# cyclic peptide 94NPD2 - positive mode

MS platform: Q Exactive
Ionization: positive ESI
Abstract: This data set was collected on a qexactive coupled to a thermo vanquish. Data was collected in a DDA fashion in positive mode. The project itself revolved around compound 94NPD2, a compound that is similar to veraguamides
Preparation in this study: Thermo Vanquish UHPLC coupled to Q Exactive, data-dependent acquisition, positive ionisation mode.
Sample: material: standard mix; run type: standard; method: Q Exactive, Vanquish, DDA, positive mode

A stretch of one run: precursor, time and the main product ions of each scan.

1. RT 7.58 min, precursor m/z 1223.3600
73.0473:25 91.0575:100 167.0555:25 225.0429:13 239.0950:13 285.0093:33 286.0105:14 299.0603:42 300.0623:19 301.0586:19 355.0703:52 356.0711:32 357.0683:24 359.0288:41 360.0309:22 361.0268:16 371.1019:12 429.0877:12

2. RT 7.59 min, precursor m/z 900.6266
91.0576:18 147.1199:28 213.0068:17 214.9862:20 229.0020:81 240.9834:12 247.0127:20 254.9628:20 255.0002:12 267.0901:14 281.1051:17 283.0835:12 325.0760:23 409.1745:15 433.2990:100 434.3011:36 447.3467:11 579.3752:11

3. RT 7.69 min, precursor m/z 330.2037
83.0606:8 124.0870:76 125.0711:4 125.0907:5 148.0870:13 165.1137:64 166.0977:19 166.1169:6 207.1243:100 208.1276:14 230.1401:4

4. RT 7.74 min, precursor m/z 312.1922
84.9599:33 107.0605:14 124.0871:13 148.0870:23 174.9003:15 189.1137:25 192.9109:45 210.9214:22 220.9060:29 230.1403:12 235.8707:16 238.9164:20 248.9007:100 263.8655:18 266.9111:67 267.8964:14 268.0970:13 290.9124:17

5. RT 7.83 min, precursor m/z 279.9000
84.9599:19 113.9639:43 131.9745:15 149.0233:40 204.0436:23 206.8890:36 211.8947:19 220.8847:34 228.8893:34 229.9052:98 234.8833:67 235.8822:16 238.8744:30 239.8886:31 254.8884:16 256.8849:100 257.9000:57 271.8947:15
